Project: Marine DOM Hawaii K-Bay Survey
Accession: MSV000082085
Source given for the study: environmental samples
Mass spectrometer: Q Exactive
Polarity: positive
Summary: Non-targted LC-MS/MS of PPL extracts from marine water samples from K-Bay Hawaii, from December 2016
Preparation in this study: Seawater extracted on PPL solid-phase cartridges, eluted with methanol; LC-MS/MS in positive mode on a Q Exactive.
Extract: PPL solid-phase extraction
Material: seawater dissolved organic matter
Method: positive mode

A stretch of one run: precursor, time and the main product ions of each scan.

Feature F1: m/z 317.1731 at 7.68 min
95.0856:0.247
119.0856:0.219
123.0805:0.255
131.0858:0.235
147.1169:0.218
157.1013:0.277
171.1170:0.245
187.0599:0.215
299.1999:0.219
317.1740:1.000

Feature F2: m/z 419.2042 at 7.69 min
95.0494:0.093
105.0699:0.083
107.0855:0.095
109.0648:0.085
119.0857:0.154
121.0645:0.094
145.1012:0.152
173.0957:0.093
355.1917:0.087
419.2043:1.000

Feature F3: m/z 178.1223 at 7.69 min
88.0217:0.012
91.0543:0.159
92.0575:0.013
105.0699:0.012
107.0854:0.012
119.0492:0.506
120.0526:0.052
133.1012:0.031
161.0964:0.023
178.1227:1.000

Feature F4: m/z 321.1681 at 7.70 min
95.0856:0.109
107.0856:0.110
119.0857:0.100
159.1164:0.108
175.1115:0.106
257.1538:0.127
275.1638:0.157
303.1583:0.223
305.1736:0.109
321.1678:1.000

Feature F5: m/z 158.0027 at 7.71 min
78.9973:0.096
97.0077:0.411
106.9920:0.454
125.0025:1.000
128.9507:0.068
130.0079:0.021
135.9453:0.038
146.9614:0.050
148.0186:0.031
153.9560:0.028

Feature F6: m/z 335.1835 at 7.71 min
95.0858:0.330
105.0699:0.260
107.0855:0.361
133.1011:0.316
171.1165:0.269
173.1324:0.288
289.1787:0.256
317.1751:0.346
319.1542:0.356
335.1835:1.000

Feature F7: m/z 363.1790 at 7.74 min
81.0701:0.194
107.0855:0.173
119.0853:0.167
149.0236:0.173
283.1690:0.182
299.1631:0.209
327.1579:0.209
345.1691:0.338
347.1852:0.262
363.1778:1.000

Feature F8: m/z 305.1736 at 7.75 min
119.0855:0.215
157.1012:0.174
185.1326:0.171
201.1268:0.162
241.1587:0.176
245.1539:0.242
259.1426:0.238
259.1692:0.207
287.1646:0.240
305.1732:1.000

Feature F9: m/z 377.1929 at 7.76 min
81.0698:0.206
107.0856:0.226
133.1012:0.208
170.1177:0.223
228.1593:0.250
239.1432:0.233
345.1685:0.235
359.1853:0.261
361.1645:0.204
377.1940:1.000

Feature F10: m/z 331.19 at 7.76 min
119.0856:0.187
123.0804:0.198
157.1010:0.202
159.1167:0.113
171.1168:0.113
197.1322:0.171
285.1840:0.220
313.1456:0.134
313.1794:0.332
331.1893:1.000

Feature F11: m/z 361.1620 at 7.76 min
107.0856:0.169
121.1012:0.118
133.1009:0.153
255.1372:0.145
299.1637:0.134
315.1576:0.146
321.1681:0.122
343.1523:0.141
343.1916:0.198
361.1617:1.000

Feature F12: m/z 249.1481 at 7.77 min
95.0492:0.797
107.0855:0.285
137.0601:0.311
151.0757:0.270
184.9685:0.219
189.0909:0.184
203.9384:0.152
226.9545:0.170
231.1383:0.406
249.1481:1.000

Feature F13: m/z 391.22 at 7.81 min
95.0855:0.021
149.0234:1.000
150.0268:0.088
167.0338:0.093
171.1170:0.020
329.1727:0.024
357.1703:0.026
373.1627:0.027
373.2017:0.023
375.1815:0.025

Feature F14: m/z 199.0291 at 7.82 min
97.0076:0.165
106.9919:0.504
125.0025:1.000
128.9507:0.302
135.9453:0.106
146.9613:0.219
153.9560:0.083
158.0029:0.515
158.9614:0.107
176.0134:0.292

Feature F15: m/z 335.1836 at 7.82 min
95.0856:0.260
107.0857:0.259
119.0856:0.255
133.1012:0.247
135.0804:0.254
161.0957:0.256
271.1695:0.272
317.1740:0.305
319.1535:0.279
335.1835:1.000

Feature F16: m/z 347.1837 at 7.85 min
95.0856:0.147
109.0649:0.125
119.0854:0.142
171.1166:0.129
283.1699:0.129
287.1628:0.142
301.1794:0.163
329.1747:0.301
331.1562:0.202
347.1838:1.000

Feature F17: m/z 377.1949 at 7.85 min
107.0855:0.175
109.1011:0.150
119.0857:0.179
143.0858:0.153
149.0970:0.166
229.1234:0.145
343.1540:0.156
359.1858:0.168
361.1639:0.232
377.1943:1.000

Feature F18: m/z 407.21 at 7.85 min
95.0856:0.942
107.0855:0.512
133.1012:1.000
147.0809:0.827
161.0965:0.804
206.1538:0.940
313.1806:0.811
331.1909:0.802
345.1702:0.797
391.1723:0.512

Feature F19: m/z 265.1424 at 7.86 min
87.0443:0.335
119.0856:0.179
159.1167:0.324
187.1116:0.242
205.1222:0.188
207.1015:0.196
229.1227:0.213
247.1332:0.694
248.1349:0.202
265.1413:1.000

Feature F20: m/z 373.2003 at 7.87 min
107.0854:0.132
109.0646:0.069
109.1014:0.061
119.0856:0.066
133.1011:0.056
147.0802:0.053
159.1164:0.055
175.1121:0.048
355.1897:0.052
373.1997:1.000

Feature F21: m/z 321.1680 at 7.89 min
95.0856:0.197
107.0855:0.180
119.0854:0.202
135.0803:0.192
257.1535:0.236
275.1646:0.261
303.1576:0.286
304.1608:0.200
305.1740:0.230
321.1679:1.000

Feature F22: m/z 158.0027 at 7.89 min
78.9972:0.098
97.0076:0.419
106.9920:0.448
125.0025:1.000
126.0060:0.021
128.9507:0.072
135.9453:0.037
146.9613:0.057
148.0185:0.033
153.9560:0.032

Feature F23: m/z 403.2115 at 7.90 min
107.0856:0.079
121.1011:0.077
131.0852:0.090
157.1011:0.095
159.1168:0.090
327.1580:0.086
341.1744:0.105
385.2044:0.137
387.1796:0.107
403.2155:1.000

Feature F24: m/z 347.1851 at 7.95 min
81.0700:0.113
119.0857:0.133
121.1011:0.107
133.1012:0.140
145.1012:0.121
159.1172:0.145
283.1683:0.114
301.1784:0.108
329.1746:0.223
347.1838:1.000

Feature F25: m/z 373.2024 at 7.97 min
93.0699:0.049
105.0696:0.052
107.0856:0.054
109.0651:0.053
123.0802:0.050
131.0850:0.050
135.0803:0.059
159.1171:0.059
333.1654:0.095
373.1997:1.000

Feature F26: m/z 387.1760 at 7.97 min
81.0700:0.066
95.0857:0.058
105.0697:0.060
107.0857:0.056
109.0650:0.056
133.1015:0.053
347.1466:0.053
347.1844:0.108
369.1680:0.057
387.1755:1.000

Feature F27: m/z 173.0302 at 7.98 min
97.0076:0.022
99.0033:0.093
104.0087:0.023
122.0192:0.633
132.0036:0.214
150.0142:1.000
151.0179:0.052
173.0303:0.037

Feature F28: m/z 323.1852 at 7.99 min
87.0442:0.521
107.0854:0.457
109.0648:0.332
133.1011:0.368
145.1011:0.366
151.0751:0.384
242.9709:0.400
261.1483:0.374
305.1745:0.516
323.1831:1.000

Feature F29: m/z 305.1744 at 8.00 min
107.0856:0.228
109.0649:0.174
119.0858:0.221
121.1011:0.183
145.1011:0.177
171.1170:0.179
247.1325:0.189
259.1689:0.238
287.1631:0.268
305.1729:1.000

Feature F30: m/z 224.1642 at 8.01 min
93.0699:0.089
99.0437:0.055
107.0854:0.057
125.0708:0.060
164.1068:0.223
165.0547:0.107
165.0914:0.061
206.1539:0.690
207.1572:0.126
224.1645:1.000

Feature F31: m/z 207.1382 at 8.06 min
84.9598:1.000
102.9703:0.192
120.9808:0.069
125.9862:0.187
143.9968:0.418
149.0599:0.049
162.0075:0.049
174.9849:0.034
184.9693:0.160
207.1386:0.035

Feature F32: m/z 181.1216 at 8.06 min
107.0855:0.190
111.0441:0.508
121.1014:0.265
125.0597:0.535
135.1168:0.294
140.0682:0.302
145.1015:0.185
163.1119:0.508
176.9812:0.193
181.1222:1.000

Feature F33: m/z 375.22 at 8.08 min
95.0491:0.041
95.0856:0.060
109.0650:0.071
121.1014:0.036
147.1168:0.034
189.0915:0.035
311.2016:0.033
357.1672:0.070
357.2069:0.036
375.2148:1.000

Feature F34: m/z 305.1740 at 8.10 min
81.0701:0.169
107.0853:0.198
119.0857:0.163
121.1010:0.192
157.1013:0.173
241.1584:0.187
245.1534:0.275
247.1323:0.233
287.1637:0.308
305.1730:1.000

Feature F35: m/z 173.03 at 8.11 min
97.0075:0.022
99.0033:0.116
104.0085:0.020
122.0193:0.667
132.0036:0.225
150.0143:1.000
151.0179:0.040
173.0305:0.030

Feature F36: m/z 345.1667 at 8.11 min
95.0856:0.036
119.0857:0.036
157.1013:0.063
159.1171:0.036
171.1175:0.030
197.1317:0.032
285.1490:0.032
299.1637:0.033
327.1586:0.052
345.1682:1.000

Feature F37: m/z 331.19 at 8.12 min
95.0857:0.169
119.0853:0.087
203.1069:0.089
213.1280:0.149
267.1747:0.082
285.1841:0.152
313.1412:0.151
313.1781:0.253
314.1806:0.141
331.1898:1.000

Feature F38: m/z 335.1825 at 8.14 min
93.0700:0.204
95.0857:0.216
107.0855:0.259
119.0855:0.267
121.1011:0.269
133.1011:0.234
135.0804:0.223
149.0960:0.222
317.1746:0.268
335.1830:1.000

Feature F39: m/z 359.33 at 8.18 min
119.0856:0.028
120.1019:0.044
121.1014:0.037
144.0651:0.077
183.1743:0.026
201.1156:0.032
233.1397:0.037
240.2321:1.000
241.2354:0.215
359.3270:0.083

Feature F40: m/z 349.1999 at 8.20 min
107.0856:0.231
109.0649:0.201
133.1008:0.223
147.0804:0.228
149.0599:0.217
171.1169:0.186
303.1937:0.215
313.1793:0.256
331.1906:0.253
349.1993:1.000

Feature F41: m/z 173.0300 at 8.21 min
97.0078:0.023
99.0033:0.107
122.0192:0.633
132.0035:0.214
150.0142:1.000
151.0179:0.045
173.0300:0.034

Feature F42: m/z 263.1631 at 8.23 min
119.0855:0.108
133.1011:0.082
147.0807:0.122
161.0964:0.136
189.0910:0.094
203.1432:0.113
207.1015:0.096
245.1183:0.084
245.1528:0.177
263.1637:1.000

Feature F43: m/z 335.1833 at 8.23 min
93.0699:0.166
95.0854:0.171
107.0852:0.164
147.1167:0.164
171.1167:0.160
173.0961:0.182
317.1744:0.216
317.2109:0.176
319.1904:0.194
335.1825:1.000

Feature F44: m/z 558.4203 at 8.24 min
115.0750:0.047
117.0910:1.000
135.0804:0.043
140.0684:0.048
175.1327:0.379
176.1361:0.045
233.1740:0.143
431.2045:0.050
447.3477:0.132
448.3546:0.052

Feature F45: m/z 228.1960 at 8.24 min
81.0700:0.503
83.0857:0.398
95.0856:1.000
97.1014:0.281
109.1013:0.783
163.9403:0.381
175.1481:0.643
181.9508:0.294
193.1596:0.286
212.0655:0.560

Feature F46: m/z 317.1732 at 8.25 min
91.0541:0.284
95.0854:0.185
107.0855:0.165
119.0854:0.185
147.1168:0.166
157.1013:0.195
171.1167:0.181
271.1684:0.238
299.1635:0.387
317.1730:1.000

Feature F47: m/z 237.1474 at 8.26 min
83.0858:0.268
105.0699:0.213
107.0855:0.271
109.1013:0.259
161.0962:0.229
177.1276:0.342
179.1069:0.388
195.1376:0.488
213.9226:0.223
237.1483:1.000

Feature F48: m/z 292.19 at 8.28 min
105.0699:0.093
109.0648:0.082
145.1010:0.097
187.1111:0.082
215.1425:0.082
233.1161:0.087
233.1530:0.085
261.1486:0.137
275.1629:0.091
292.1876:1.000

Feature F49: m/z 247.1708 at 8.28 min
124.0870:1.000
125.0906:0.077
148.0871:0.022
159.1166:0.025
173.1324:0.022
201.1274:0.025
206.1398:0.023

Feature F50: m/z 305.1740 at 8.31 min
81.0699:0.212
93.0699:0.242
95.0854:0.201
107.0855:0.182
145.1007:0.179
159.1168:0.178
173.1328:0.254
259.1694:0.191
287.1635:0.381
305.1725:1.000

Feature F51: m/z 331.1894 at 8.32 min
81.0700:0.117
85.0285:0.212
95.0855:0.207
107.0857:0.106
145.1010:0.122
159.1171:0.115
201.1274:0.107
285.1833:0.232
313.1792:0.360
331.1901:1.000

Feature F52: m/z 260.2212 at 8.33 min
88.0758:0.551
106.0863:1.000
107.0905:0.033
119.0857:0.049
159.1172:0.040
173.0961:0.022
199.1692:0.269
215.1435:0.038
242.2111:0.037
260.2199:0.126

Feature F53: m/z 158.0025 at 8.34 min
78.9972:0.094
97.0076:0.415
102.0913:0.045
106.9919:0.438
125.0025:1.000
128.9506:0.072
135.9453:0.029
146.9613:0.052
148.0184:0.031
153.9559:0.022

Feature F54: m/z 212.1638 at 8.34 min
81.0700:0.720
83.0857:0.472
88.0758:0.377
88.9527:0.409
93.0700:0.718
94.0651:0.676
149.1326:1.000
159.1170:0.501
166.1594:0.541
212.1641:0.660

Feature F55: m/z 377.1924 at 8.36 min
81.0700:0.121
107.0855:0.287
119.0855:0.249
135.0802:0.125
315.1936:0.143
317.1746:0.127
341.1738:0.127
343.1913:0.117
359.1855:0.262
377.1937:1.000

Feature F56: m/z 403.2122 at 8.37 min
83.0494:0.066
93.0698:0.087
95.0491:0.088
107.0854:0.067
119.0857:0.150
121.1010:0.080
157.1021:0.066
159.1169:0.065
270.2425:0.080
403.2121:1.000

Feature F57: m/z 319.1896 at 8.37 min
91.0543:0.295
95.0855:0.299
107.0855:0.291
119.0857:0.264
157.1016:0.340
159.1168:0.274
171.1167:0.281
213.1636:0.264
301.1790:0.439
319.1895:1.000

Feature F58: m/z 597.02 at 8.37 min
140.0680:0.029
183.1486:0.052
305.2218:0.790
306.2259:0.320
307.2373:1.000
308.2409:0.277
433.1310:0.184
435.1488:0.121
469.1070:0.029
597.0259:0.272

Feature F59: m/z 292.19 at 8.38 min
95.0856:0.075
105.0698:0.085
107.0856:0.077
187.1112:0.073
187.1475:0.077
190.1223:0.075
233.1536:0.078
261.1477:0.222
275.1635:0.123
292.1876:1.000

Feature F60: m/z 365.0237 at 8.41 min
83.0493:0.089
107.0855:0.469
108.0888:0.047
123.0804:0.051
125.0961:1.000
126.0994:0.119
178.0979:0.052
202.0986:0.059
343.1125:0.049
365.0240:0.096

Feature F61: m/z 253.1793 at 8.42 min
89.0598:1.000
90.0632:0.051
109.0647:0.047
161.1331:0.060
165.0913:0.091
179.1431:0.304
180.1467:0.056
189.1275:0.044
221.1537:0.143
253.1795:0.199

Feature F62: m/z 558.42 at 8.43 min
97.0647:0.028
99.0803:0.034
115.0750:0.124
117.0911:1.000
118.0944:0.068
175.1329:0.395
225.1959:0.025
233.1745:0.186
447.3460:0.121
448.3504:0.028

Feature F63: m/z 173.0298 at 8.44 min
97.0076:0.025
99.0033:0.103
100.1121:0.022
122.0193:0.645
132.0036:0.211
150.0143:1.000
151.0178:0.045
173.0301:0.029

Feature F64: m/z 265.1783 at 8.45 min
87.0441:0.036
100.1121:0.199
101.0598:0.320
109.0649:0.052
143.1179:0.034
179.1432:0.329
180.1468:0.065
225.1963:1.000
234.1492:0.149
265.1789:0.128

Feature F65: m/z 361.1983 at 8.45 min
107.0853:0.098
109.0650:0.176
119.0851:0.094
121.1011:0.091
145.1014:0.094
157.1012:0.169
159.1170:0.091
171.1173:0.094
343.1904:0.189
361.1998:1.000

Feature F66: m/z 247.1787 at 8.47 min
124.0870:1.000
125.0909:0.087
148.0872:0.037
165.1140:0.023
189.0915:0.023
201.1277:0.034
229.1227:0.033
247.1784:0.536

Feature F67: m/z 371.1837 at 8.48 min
95.0855:0.056
107.0856:0.073
124.0872:0.128
131.0848:0.048
147.1172:0.053
323.1873:0.049
331.1507:0.054
331.1874:0.122
334.2353:0.056
371.1831:1.000

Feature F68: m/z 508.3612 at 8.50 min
91.0544:0.041
95.0857:0.034
109.1013:0.041
123.0802:0.037
125.0961:0.047
161.0956:0.034
231.1012:0.033
381.2239:0.034
447.3470:0.036
508.3629:1.000

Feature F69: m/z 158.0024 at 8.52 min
78.9972:0.094
97.0076:0.416
102.0914:0.034
106.9920:0.428
125.0025:1.000
128.9507:0.072
135.9453:0.035
146.9614:0.050
148.0186:0.030
153.9562:0.024

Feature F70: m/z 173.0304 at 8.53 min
97.0075:0.024
99.0033:0.114
100.1121:0.023
122.0193:0.652
132.0036:0.231
150.0143:1.000
151.0183:0.043
173.0303:0.032

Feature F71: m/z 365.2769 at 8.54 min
125.0962:0.038
126.0526:0.586
127.0563:0.027
240.2322:0.350
241.2354:0.064
262.2139:0.465
263.2174:0.103
307.2714:0.597
308.2747:0.158
365.2777:1.000

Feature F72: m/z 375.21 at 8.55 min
95.0859:0.019
97.0650:0.018
113.0599:0.019
119.0859:0.016
173.0969:0.019
341.1768:0.016
343.1531:0.018
357.1681:0.030
357.2078:0.016
375.2156:1.000

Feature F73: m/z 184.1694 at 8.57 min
84.9598:1.000
86.0965:0.135
102.9703:0.170
114.9565:0.065
116.9720:0.102
117.9799:0.172
120.9811:0.081
143.9968:0.141
162.0075:0.221
184.1696:0.994

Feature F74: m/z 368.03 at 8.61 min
148.0757:0.207
162.0551:0.658
163.0587:0.105
177.0782:0.424
178.0862:1.000
179.0896:0.156
194.0811:0.311
208.0974:0.127
209.1044:0.633
303.9824:0.197

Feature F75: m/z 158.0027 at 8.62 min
78.9972:0.088
90.9766:0.025
97.0076:0.405
102.0913:0.031
106.9919:0.425
125.0025:1.000
128.9507:0.068
135.9454:0.030
146.9612:0.044
148.0185:0.033

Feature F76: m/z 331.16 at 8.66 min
229.1337:1.000
230.1371:0.192
257.1296:0.279
271.1438:0.333
285.1844:0.082
299.1059:0.077
299.1365:0.246
303.1703:0.516
304.1733:0.168
313.1805:0.093

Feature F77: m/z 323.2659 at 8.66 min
87.0442:0.066
109.0649:0.045
109.1012:0.049
119.0853:0.049
121.1012:0.048
262.2139:1.000
263.2173:0.214
264.2299:0.028
289.1794:0.027
323.2668:0.400

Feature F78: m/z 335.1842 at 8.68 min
95.0855:0.280
107.0855:0.271
119.0856:0.330
121.1014:0.250
133.1009:0.259
147.1164:0.279
231.1375:0.265
303.1571:0.261
317.1747:0.300
335.1834:1.000

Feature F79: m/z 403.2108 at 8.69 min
95.0854:0.076
107.0855:0.082
109.0647:0.079
137.0965:0.080
145.1011:0.113
171.1167:0.085
203.1067:0.082
276.9959:0.093
371.1844:0.070
403.2111:1.000

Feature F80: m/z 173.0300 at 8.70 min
97.0078:0.024
99.0033:0.107
122.0192:0.599
132.0036:0.202
150.0142:1.000
151.0180:0.045
173.0298:0.031

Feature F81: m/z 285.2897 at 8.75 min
173.1325:0.041
240.2322:0.691
241.2357:0.156
245.0783:1.000
285.2897:0.344

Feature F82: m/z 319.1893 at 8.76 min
91.0542:0.479
107.0856:0.282
109.1013:0.407
133.1014:0.280
136.1119:0.321
149.0962:0.271
165.0912:0.972
273.1846:0.270
301.1795:0.476
319.1934:1.000

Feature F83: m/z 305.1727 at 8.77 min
93.0701:0.125
95.0855:0.272
109.0648:0.125
109.1013:0.209
123.0804:0.252
133.1010:0.213
138.1040:0.203
157.1013:0.130
287.1633:0.359
305.1721:1.000

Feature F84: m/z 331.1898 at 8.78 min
107.0853:0.080
119.0856:0.103
135.0800:0.082
183.1167:0.092
271.1689:0.084
285.1849:0.166
291.1570:0.087
313.1795:0.220
314.1812:0.082
331.1887:1.000

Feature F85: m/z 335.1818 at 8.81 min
95.0857:0.130
107.0856:0.248
109.1011:0.228
119.0855:0.237
121.1008:0.222
133.1012:0.290
147.1169:0.282
317.2107:0.244
319.1899:0.233
335.1830:1.000

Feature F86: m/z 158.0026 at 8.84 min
78.9972:0.097
97.0076:0.430
102.0913:0.029
106.9919:0.447
125.0025:1.000
128.9507:0.072
130.0084:0.028
135.9453:0.032
146.9613:0.051
148.0184:0.035

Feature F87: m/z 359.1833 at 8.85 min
84.0809:0.022
105.0700:0.021
116.0707:0.125
130.0865:0.073
133.1012:0.026
226.2166:1.000
227.2199:0.224
313.1780:0.022
319.1882:0.023
359.1823:0.280

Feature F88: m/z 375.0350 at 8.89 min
81.0701:0.026
84.0809:0.240
109.0649:0.026
130.0863:0.703
131.0894:0.062
146.0807:0.027
205.1210:0.028
245.0784:1.000
246.0818:0.168
331.1891:0.051

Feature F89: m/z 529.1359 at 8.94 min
207.0326:0.070
225.0436:0.399
243.0543:0.133
251.0224:0.299
269.0329:0.547
270.0368:0.076
307.0482:1.000
308.0519:0.167
325.0592:0.538
326.0621:0.094

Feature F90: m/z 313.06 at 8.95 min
149.0234:1.000
150.0269:0.121
177.0547:0.453
178.0583:0.072
187.0346:0.074
213.0504:0.046
245.0783:0.080
257.0038:0.373
257.0396:0.100
258.0067:0.047

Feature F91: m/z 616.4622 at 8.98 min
99.0806:0.050
115.0754:0.104
117.0910:1.000
118.0945:0.069
175.1329:0.419
176.1366:0.040
233.1747:0.137
291.2168:0.040
447.3474:0.085
448.3499:0.029

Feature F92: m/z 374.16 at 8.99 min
84.0810:0.314
109.0649:0.024
109.1011:0.022
130.0863:1.000
131.0893:0.065
159.1169:0.022
226.2166:0.059
245.0779:0.131
357.1691:0.022
374.1642:0.056

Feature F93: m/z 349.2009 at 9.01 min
81.0702:0.244
107.0855:0.134
109.1010:0.131
119.0856:0.405
121.1010:0.260
145.1011:0.228
315.1957:0.286
331.1911:0.134
333.2048:0.247
349.1999:1.000

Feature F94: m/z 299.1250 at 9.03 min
81.0701:0.035
93.0697:0.033
95.0854:0.046
107.0855:0.035
119.0856:0.036
147.0809:0.037
159.1171:0.033
239.1433:0.033
281.1535:0.043
299.1255:1.000

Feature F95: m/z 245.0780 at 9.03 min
88.0758:0.091
106.0860:0.121
119.0857:0.084
157.1009:0.113
176.9715:0.071
185.0947:0.079
185.1323:0.087
203.1057:0.102
228.2304:0.086
245.0779:1.000

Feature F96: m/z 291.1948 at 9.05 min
133.1009:0.142
171.1170:0.117
175.1121:0.131
203.1431:0.128
229.1590:0.161
231.1741:0.331
255.1736:0.163
273.1844:1.000
274.1882:0.296
291.1944:0.608

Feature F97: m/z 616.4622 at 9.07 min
99.0803:0.053
101.0960:0.063
115.0754:0.148
117.0910:1.000
118.0942:0.063
175.1328:0.363
176.1360:0.028
233.1749:0.188
291.2161:0.033
447.3458:0.089

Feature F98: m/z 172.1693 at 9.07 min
88.0757:0.139
99.0032:0.096
102.0913:0.074
122.0192:0.597
130.0611:0.025
130.9663:0.046
132.0035:0.211
148.9770:0.098
150.0142:1.000
172.1695:0.631

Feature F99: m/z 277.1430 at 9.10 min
165.0910:0.427
189.0909:0.292
215.1070:0.250
217.1220:0.265
231.1380:1.000
232.1416:0.257
235.1695:0.274
241.1223:0.337
259.1326:0.684
277.1429:0.289

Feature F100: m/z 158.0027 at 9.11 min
78.9972:0.087
90.9767:0.036
97.0076:0.435
102.0915:0.030
106.9920:0.473
125.0025:1.000
128.9507:0.071
135.9453:0.033
146.9614:0.053
148.0184:0.035

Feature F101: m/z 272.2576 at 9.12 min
100.0757:0.774
101.0790:0.048
104.0705:0.031
208.9550:0.044
231.1366:0.036
254.2476:0.117
255.2513:0.031
272.2581:1.000

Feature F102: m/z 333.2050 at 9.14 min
95.0855:0.279
107.0856:0.338
109.1012:0.309
133.1012:0.272
161.0959:0.247
271.1684:0.233
299.1627:0.255
315.1949:0.388
317.1744:0.380
333.2043:1.000

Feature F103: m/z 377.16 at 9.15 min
84.0809:0.349
85.0842:0.060
109.1013:0.020
130.0863:1.000
131.0900:0.206
133.1011:0.032
337.1770:0.055

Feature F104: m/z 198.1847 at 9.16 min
78.9973:0.041
97.0077:0.144
100.0757:0.027
106.9920:0.485
125.0025:1.000
148.0184:0.030
158.0029:0.544
158.1540:0.021
174.9853:0.034
176.0134:0.318

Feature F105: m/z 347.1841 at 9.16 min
91.0542:0.274
119.0854:0.117
131.0854:0.120
135.0801:0.217
157.1013:0.123
271.1684:0.348
313.1794:0.126
329.1748:0.221
331.1893:0.327
347.1836:1.000

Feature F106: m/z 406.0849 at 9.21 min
157.1012:0.023
246.1463:0.253
247.1508:0.043
248.1620:0.059
264.1570:0.044
278.1723:1.000
279.1761:0.200
329.1740:0.021
371.1852:0.020

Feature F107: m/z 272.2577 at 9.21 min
100.0757:0.756
101.0789:0.049
104.0706:0.029
254.2476:0.080
255.2512:0.020
272.2581:1.000

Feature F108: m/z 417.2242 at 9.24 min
107.0858:0.063
109.1011:0.034
119.0857:0.025
145.1018:0.034
164.0816:0.031
215.1055:0.025
289.1400:0.029
357.2038:0.632
358.2078:0.174
417.2263:1.000

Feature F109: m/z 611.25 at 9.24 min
95.0489:0.026
96.9582:0.022
113.0597:0.812
114.0632:0.031
135.0803:0.029
320.9200:0.021
539.2212:0.144
540.2321:0.033
550.2576:0.019
611.2459:1.000

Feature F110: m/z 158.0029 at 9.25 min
78.9973:0.088
90.9767:0.052
97.0077:0.411
102.0914:0.047
106.9920:0.436
125.0026:1.000
128.9507:0.060
135.9453:0.032
146.9612:0.044
148.0185:0.033

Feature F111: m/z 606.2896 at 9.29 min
113.0597:1.000
114.0632:0.071
133.0651:0.071
135.0803:0.176
173.0959:0.247
174.0992:0.020
191.1065:0.073
209.1171:0.257
210.1208:0.044

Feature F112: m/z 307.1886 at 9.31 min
81.0700:0.191
93.0699:0.219
95.0857:0.192
107.0855:0.177
121.1012:0.197
159.1171:0.250
215.1433:0.198
233.1525:0.279
289.1786:0.242
307.1884:1.000

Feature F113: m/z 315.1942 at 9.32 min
81.0701:0.071
83.0856:0.077
95.0856:0.121
105.0699:0.060
109.1012:0.070
119.0853:0.120
121.1012:0.131
123.0805:0.072
171.1166:0.062
315.1936:1.000

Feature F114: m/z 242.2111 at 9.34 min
81.0701:0.174
83.0857:0.115
93.0699:0.090
95.0856:0.281
109.1012:0.172
133.1012:0.084
175.1481:0.128
210.1853:0.285
225.1851:0.111
242.2115:1.000

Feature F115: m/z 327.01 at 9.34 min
98.9842:1.000
174.9921:0.163
251.0007:0.026

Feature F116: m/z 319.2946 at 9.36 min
81.0701:0.026
95.0856:0.044
109.1012:0.036
175.1481:0.037
210.1853:0.173
211.1887:0.030
225.1850:0.033
242.2114:1.000
243.2147:0.216
255.2429:0.079

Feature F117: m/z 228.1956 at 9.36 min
81.0701:0.436
83.0857:0.408
93.0699:0.128
95.0855:1.000
97.1012:0.280
109.1012:0.653
119.0855:0.181
133.1011:0.218
175.1481:0.673
193.1586:0.276

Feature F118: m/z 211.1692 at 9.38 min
81.0701:0.511
83.0857:0.370
93.0700:0.231
95.0856:1.000
97.1013:0.298
109.1012:0.583
119.0856:0.279
133.1012:0.330
175.1482:0.676
193.1586:0.232
